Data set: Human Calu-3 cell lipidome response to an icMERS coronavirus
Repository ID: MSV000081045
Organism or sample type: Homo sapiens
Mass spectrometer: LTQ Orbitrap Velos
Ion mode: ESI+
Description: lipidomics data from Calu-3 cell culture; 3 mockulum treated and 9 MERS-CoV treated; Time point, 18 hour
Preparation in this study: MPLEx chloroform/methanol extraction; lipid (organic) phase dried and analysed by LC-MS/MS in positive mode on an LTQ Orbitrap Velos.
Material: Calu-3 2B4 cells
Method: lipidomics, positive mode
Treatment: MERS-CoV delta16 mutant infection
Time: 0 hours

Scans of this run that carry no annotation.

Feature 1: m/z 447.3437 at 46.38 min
83.0603:1%;
85.0797:26%;
99.0602:23%;
141.0668:90%;
148.9722:6%;
167.0417:2%;
287.9700:4%;
289.1377:100%;
307.2003:32%

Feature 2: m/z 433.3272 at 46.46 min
85.0633:37%;
99.0323:20%;
127.0398:62%;
141.0378:63%;
148.9665:66%;
167.0413:5%;
179.1332:2%;
189.2001:3%;
239.0123:3%;
275.0775:100%;
287.7508:6%;
289.1689:96%;
293.2032:27%;
307.2864:30%;
313.3853:8%;
317.3770:3%;
320.9276:17%;
322.9739:14%;
335.3845:4%;
351.2930:3%;
359.4170:3%;
373.3056:3%;
375.2270:5%;
382.9523:3%;
387.4009:5%;
415.4260:52%;
416.4404:17%;
424.9776:3%

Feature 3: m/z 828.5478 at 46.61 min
183.9671:100%;
441.3607:2%;
476.4369:3%;
523.4742:2%;
524.3765:2%;
544.4951:3%;
622.4922:2%;
627.6599:2%;
629.6049:21%;
643.6367:5%;
726.5756:2%;
727.6655:2%;
741.5800:54%;
742.5264:5%;
750.6357:2%;
753.9135:2%;
765.3817:2%;
768.8256:7%;
769.7291:9%;
770.7736:2%;
783.7097:2%;
784.8414:2%;
786.4337:2%;
793.4507:4%;
794.5921:2%;
810.6564:19%;
811.5748:10%;
819.4658:2%

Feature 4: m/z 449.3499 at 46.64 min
85.0504:36%;
86.1124:14%;
87.1140:2%;
99.0255:27%;
100.0362:17%;
101.1178:3%;
141.0198:86%;
142.0611:74%;
143.1245:18%;
148.9206:6%;
150.0261:8%;
151.0527:2%;
167.0068:2%;
168.0356:2%;
179.1442:1%;
277.0891:1%;
289.1473:44%;
290.1663:98%;
291.1207:100%;
307.1283:8%;
308.1903:18%;
309.2034:20%;
389.4307:1%;
407.3270:2%;
413.4165:2%;
430.5015:3%;
431.4159:22%;
432.4156:2%

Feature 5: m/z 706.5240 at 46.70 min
124.9994:3%;
184.0727:100%;
185.0764:23%;
186.0771:11%

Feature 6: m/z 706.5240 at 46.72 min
183.9992:100%;
185.0025:27%;
185.9913:11%;
259.0769:2%;
469.4091:2%;
470.4621:3%;
688.6618:2%

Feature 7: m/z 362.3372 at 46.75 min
95.0955:11%;
123.0709:13%;
125.0036:11%;
137.0653:9%;
147.0648:10%;
149.1570:18%;
150.9637:21%;
177.2010:21%;
192.0973:11%;
204.1031:19%;
211.0724:13%;
220.1323:14%;
264.3259:17%;
270.1794:17%;
278.2267:23%;
280.8886:22%;
302.2599:51%;
303.3081:19%;
304.2996:30%;
305.1879:21%;
307.2343:35%;
316.1678:27%;
318.2122:19%;
319.0504:17%;
320.3182:9%;
327.0188:15%;
344.2544:100%;
345.2430:60%

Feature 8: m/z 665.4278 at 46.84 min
109.9152:4%;
136.1426:4%;
143.1805:4%;
146.9813:10%;
163.0797:4%;
184.0725:6%;
217.0163:8%;
287.1335:4%;
338.2054:4%;
413.4472:4%;
423.1687:12%;
439.1996:13%;
441.1815:10%;
446.0830:4%;
479.2327:44%;
488.7992:4%;
495.2656:5%;
496.2726:7%;
497.2393:25%;
535.2969:52%;
541.4764:19%;
553.3014:5%;
591.3566:81%;
647.4203:100%

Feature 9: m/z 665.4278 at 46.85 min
471.4528:3%;
541.5538:7%;
553.4017:3%;
591.4503:12%;
609.4188:37%;
647.5099:100%;
648.6717:2%

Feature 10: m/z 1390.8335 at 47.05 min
628.7012:16%;
700.4958:25%;
704.0623:38%;
722.8907:35%;
726.7188:88%;
771.5117:71%;
854.2472:24%;
902.6566:42%;
929.5366:35%;
948.4545:32%;
1089.5752:100%;
1117.6692:38%;
1208.5519:18%;
1236.8458:72%;
1270.5492:85%;
1280.6865:13%;
1324.2382:42%;
1330.8195:42%;
1347.1743:19%;
1358.5421:92%

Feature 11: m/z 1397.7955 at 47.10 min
696.2936:25%;
697.2831:21%;
885.6648:32%;
1250.7922:100%;
1251.7739:64%;
1252.7611:24%

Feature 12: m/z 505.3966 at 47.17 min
157.0491:6%;
209.1449:5%;
237.1996:7%;
281.3376:15%;
319.3351:8%;
349.2959:8%;
351.9925:6%;
409.2737:6%;
415.2916:14%;
416.4268:10%;
423.6523:7%;
429.4074:12%;
443.7582:10%;
444.5106:6%;
445.5065:14%;
446.7177:7%;
447.5099:12%;
449.2933:12%;
457.4643:6%;
459.7134:15%;
461.0258:9%;
463.4640:6%;
469.4731:7%;
473.3398:7%;
475.4813:6%;
487.4417:100%;
488.3529:20%;
497.0968:23%
